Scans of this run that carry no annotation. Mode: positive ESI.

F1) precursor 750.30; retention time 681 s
strong (>30%): 709.38 710.39 711.39
medium (5-30%): 712.39 747.86
weak (<5%): 158.97 226.95 227.95 362.93 430.93 522.36 610.92 695.35 713.39 746.85 747.55 747.61 750.41 750.52

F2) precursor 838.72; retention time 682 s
strong (>30%): 226.95 430.92 566.89 702.87
medium (5-30%): 79.43 158.96 200.96 227.95 247.17 321.87 362.92 402.38 444.38 465.20 478.28 494.57 497.32 498.91 568.90 634.88 636.43 636.46 672.79 674.83 675.30 718.69 770.16 770.86 771.52 773.52 774.51 805.73 819.55 834.56 835.57 836.52

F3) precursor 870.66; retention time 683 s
strong (>30%): 226.95
medium (5-30%): 158.96 243.94 270.91 279.22 293.20 294.94 301.89 323.35 336.92 345.09 345.17 362.93 363.94 385.19 430.91 452.28 463.86 474.91 494.58 495.57 500.92 527.34 566.89 595.26 634.86 636.42 718.61 752.88 770.61 772.60 854.94 866.60 868.56 870.57 870.83

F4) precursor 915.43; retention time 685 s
strong (>30%): 226.95 915.56
medium (5-30%): 158.96 190.04 218.92 273.18 335.15 362.93 381.31 430.90 446.89 469.33 472.95 494.56 522.59 549.62 566.88 573.26 575.27 609.83 648.44 669.96 777.62 778.85 823.51 851.52 853.40 853.52 883.54 884.53 885.56 910.67 911.58 912.61 913.59 913.75

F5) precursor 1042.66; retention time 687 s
strong (>30%): 226.95
medium (5-30%): 78.00 158.96 198.30 242.94 306.90 336.92 362.93 363.92 430.91 431.91 431.95 443.18 443.90 444.35 494.90 498.90 522.58 523.59 524.58 551.30 558.56 566.90 634.89 682.48 702.87 770.85 772.43 773.50 870.80 906.82 943.77 960.26 974.79 974.84 989.81

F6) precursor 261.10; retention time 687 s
strong (>30%): 261.13
medium (5-30%): 147.95 178.99 188.98 190.02 215.98 225.99 252.84 259.03 259.12 259.15 259.28 261.03 261.23

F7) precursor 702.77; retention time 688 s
strong (>30%): 226.95 362.93 430.91 698.99
medium (5-30%): 158.96 294.94 364.92 431.92 432.91 498.90 566.89 568.89 634.87 669.47 669.97 698.48 699.49 699.99 702.39
weak (<5%): 49.33 69.15 87.85 133.37 401.22 494.59 499.00 635.42 636.88 670.45 670.49 699.37 699.64 700.51 702.46 702.56 702.87

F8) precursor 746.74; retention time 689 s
strong (>30%): 709.38 710.38
medium (5-30%): 200.95 226.95 241.12 242.92 273.13 317.20 320.86 333.19 343.13 362.92 366.56 371.16 385.18 399.96 412.39 472.90 474.93 475.10 494.57 508.55 522.58 545.87 569.81 573.48 608.87 625.16 631.54 660.85 676.97 679.41 693.36 711.37 744.43 746.84

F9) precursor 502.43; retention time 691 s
strong (>30%): 502.50
medium (5-30%): 226.95
weak (<5%): 51.46 156.14 184.89 185.89 201.91 204.60 227.96 228.96 238.97 242.28 252.89 254.27 255.42 256.92 301.17 313.75 320.86 344.82 363.87 368.86 369.15 369.19 378.16 388.85 392.57 407.45 422.96 439.15 455.19 500.36 500.52 502.34 502.39 502.62

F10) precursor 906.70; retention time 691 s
strong (>30%): 226.95 362.93
medium (5-30%): 221.98 223.37 227.95 267.97 292.97 294.93 302.95 303.90 329.24 370.07 370.16 432.92 452.53 474.26 498.90 566.89 574.52 634.88 635.05 635.89 636.41 637.40 681.41 702.86 703.87 770.85 771.87 838.83 876.14 882.11 903.14 903.56 906.59 906.83

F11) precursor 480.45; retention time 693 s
strong (>30%): 480.51
medium (5-30%): 228.23 256.26
weak (<5%): 63.60 129.61 144.14 147.01 172.12 229.25 257.27 258.86 284.29 285.06 313.72 319.90 321.56 324.34 326.34 340.48 365.32 371.78 383.42 397.30 401.25 408.58 411.12 429.75 438.33 442.13 446.07 449.53 463.47 478.25 478.40 478.53 480.81

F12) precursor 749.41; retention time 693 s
strong (>30%): 226.95 709.38 710.38 711.37 749.52
medium (5-30%): 107.97 204.99 218.04 222.96 232.90 286.99 300.88 315.08 362.93 365.14 375.89 430.91 483.63 495.30 522.58 541.81 614.10 653.33 655.31 680.42 684.63 693.36 696.35 702.85 712.39 713.38 745.82 746.41 746.85 747.53 747.86

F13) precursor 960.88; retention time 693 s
strong (>30%): 226.95 480.51 481.52
medium (5-30%): 53.05 120.99 158.96 188.85 300.89 309.91 353.10 366.91 376.35 379.92 417.89 417.97 427.88 430.92 460.87 482.51 483.34 494.57 495.58 523.59 547.41 555.40 566.87 617.41 631.27 635.86 636.29 770.84 847.82 860.36 867.39 952.03 961.05

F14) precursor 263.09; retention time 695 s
strong (>30%): 261.13 263.13
medium (5-30%): 94.59 138.58 141.06 193.15 263.16
weak (<5%): 59.67 63.57 66.81 86.47 97.39 148.94 151.49 170.41 190.98 195.10 212.35 218.55 219.86 229.85 239.85 242.37 242.87 243.93 260.28 261.24

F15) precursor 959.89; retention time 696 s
strong (>30%): 480.51
medium (5-30%): 216.92 226.95 227.95 242.92 249.14 294.94 315.14 317.92 362.93 372.99 430.92 431.92 435.30 447.90 478.53 480.37 481.33 481.51 482.52 494.57 522.59 523.61 568.77 583.46 621.27 630.39 713.28 714.29 838.86 861.66 928.56 955.55 959.59 959.66 960.02

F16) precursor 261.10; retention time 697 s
strong (>30%): 261.13
medium (5-30%): 104.63 178.99 188.98 259.12 259.28
weak (<5%): 87.12 129.49 129.98 204.06 217.53 223.11 258.28 261.03

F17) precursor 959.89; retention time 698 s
strong (>30%): 480.51
medium (5-30%): 135.00 158.97 226.95 242.92 243.94 277.14 278.89 283.06 352.90 362.93 430.91 449.21 450.37 453.53 464.88 478.50 481.52 482.52 484.36 491.33 531.41 556.85 634.86 653.19 668.30 686.41 714.29 719.85 743.49 749.52 781.64 787.62 826.79 955.51 960.01

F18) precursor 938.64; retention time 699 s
strong (>30%): 226.95 938.55
medium (5-30%): 158.96 253.25 294.93 362.93 370.20 372.16 404.94 413.90 430.91 431.92 459.40 481.25 498.90 504.25 522.60 552.55 566.88 603.29 634.87 638.44 694.29 702.86 770.86 792.32 823.57 828.86 859.48 872.83 872.93 875.64 933.58 934.56 935.58 936.57

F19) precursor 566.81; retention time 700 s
strong (>30%): 226.95 362.93 430.91
medium (5-30%): 158.62 158.97 227.95 282.31 285.30 294.94 363.93 431.92 498.90 522.56 533.87 563.60 564.61 566.61
weak (<5%): 79.70 114.97 142.16 158.65 169.19 226.63 265.16 289.90 298.99 362.43 389.21 428.25 520.57 530.53 532.40 532.51 541.43 548.53 564.68

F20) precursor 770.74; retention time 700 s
strong (>30%): 158.97 226.95 362.93 430.91 498.90
medium (5-30%): 44.91 59.70 114.99 155.18 221.07 226.33 227.95 261.14 360.94 369.20 383.18 435.31 437.18 482.50 486.81 493.56 499.90 516.34 566.89 608.88 634.88 638.54 692.87 700.83 702.86 719.87 724.98 753.01 767.62 770.58 770.85

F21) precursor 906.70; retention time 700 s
strong (>30%): 226.95
medium (5-30%): 127.02 158.96 200.95 218.11 221.60 228.96 235.13 242.89 242.92 278.21 294.93 362.92 363.92 430.91 439.14 488.82 488.87 498.90 566.76 566.89 632.29 634.88 692.96 702.08 702.86 704.89 770.85 771.84 774.88 825.52 885.56 887.56 903.57 904.56 904.64

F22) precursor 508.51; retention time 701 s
strong (>30%): 508.57
medium (5-30%): 183.10 198.13 218.76 226.95 227.19 228.23 240.27 242.07 243.25 254.28 255.28 256.26 256.30 259.07 266.11 268.30 270.31 294.94 306.90 307.82 336.81 362.93 371.22 372.17 427.36 441.14 441.31 455.52 464.47 465.51 505.53 506.62 508.42 508.85
weak (<5%): 481.27

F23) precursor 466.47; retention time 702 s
strong (>30%): 466.53
medium (5-30%): 76.42 117.96 133.09 135.03 158.96 207.89 226.95 268.30 280.87 298.30 347.70 397.43 400.81 428.31 433.09 440.81 463.28 464.38 464.44 464.52 466.24 466.28 466.33 466.43 466.81
weak (<5%): 466.39

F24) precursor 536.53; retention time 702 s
strong (>30%): 536.61
medium (5-30%): 226.95 268.14 284.29 507.22 533.54 534.55 534.59
weak (<5%): 71.61 96.92 190.87 209.02 242.24 254.29 258.03 266.28 282.31 284.33 285.31 305.18 336.94 362.92 403.86 426.24 438.50 459.96 489.35 489.80 492.52 495.35 521.59 522.58 533.36 533.83 534.33 536.68

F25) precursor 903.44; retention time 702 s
strong (>30%): 226.95 362.93 430.91 634.87
medium (5-30%): 158.96 200.95 226.11 227.96 242.93 294.94 351.15 353.01 354.16 358.15 359.06 365.19 406.84 415.33 452.96 476.20 487.23 498.90 537.21 549.81 566.89 591.25 702.87 770.85 807.74 825.54 885.53 901.78 903.44 903.55 903.60 903.75

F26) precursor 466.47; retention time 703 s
strong (>30%): 466.53
medium (5-30%): 158.96 226.95 464.51 466.32
weak (<5%): 62.51 146.12 155.15 216.68 227.96 228.96 231.57 241.80 242.24 243.29 245.98 247.27 252.09 264.93 294.95 298.93 301.16 328.79 356.89 362.92 430.79 431.85 435.10 455.04 463.29 463.37 463.76 464.31 464.47 466.66 466.81

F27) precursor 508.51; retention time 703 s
strong (>30%): 508.58
medium (5-30%): 216.92 226.96 252.88 256.25 270.32 284.29 295.36 303.15 303.84 353.80 362.92 371.16 372.16 375.92 439.16 453.80 464.19 466.49 469.78 474.31 480.51 492.47 492.55 493.53 505.82 506.53 506.56 508.37 508.72 508.86
weak (<5%): 508.49

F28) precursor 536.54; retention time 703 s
strong (>30%): 536.61
medium (5-30%): 200.96 226.25 227.95 240.27 254.28 284.30 286.30 287.34 297.34 299.02 335.19 402.27 453.78 467.16 471.78 471.91 479.53 492.56 533.32 533.48 533.83 533.90 534.21 534.36 534.56 536.52
weak (<5%): 132.86 204.85 231.24 266.81 268.27 325.79 336.93 362.28 536.28

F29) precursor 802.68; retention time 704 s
strong (>30%): 158.96 226.95
medium (5-30%): 104.24 214.15 226.99 227.96 227.99 294.17 294.93 295.96 323.25 327.06 362.93 388.85 430.91 430.97 431.91 464.00 465.24 469.31 498.91 520.58 522.60 523.61 555.84 559.40 566.89 634.88 664.45 666.84 725.48 735.39 736.53 749.44 802.59 802.90

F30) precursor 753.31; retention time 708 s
strong (>30%): 685.43 686.44 709.38 711.38
medium (5-30%): 66.63 158.96 181.94 226.95 263.15 268.32 269.00 272.20 273.15 275.17 384.71 430.92 447.90 462.84 495.59 500.32 504.50 521.23 524.83 643.42 677.26 687.44 693.38 702.86 710.38 712.38 738.87 749.49 749.54 750.51 750.65 753.42

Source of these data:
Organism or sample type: Cyanobacteria
MS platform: maXis
Study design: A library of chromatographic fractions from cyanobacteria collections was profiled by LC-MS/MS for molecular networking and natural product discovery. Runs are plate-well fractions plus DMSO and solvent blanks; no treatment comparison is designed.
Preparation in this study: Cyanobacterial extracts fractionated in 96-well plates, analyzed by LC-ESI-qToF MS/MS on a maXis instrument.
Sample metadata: method: LC-ESI-qToF MS/MS, maXis
Dataset: Cyanobacteria
Accession: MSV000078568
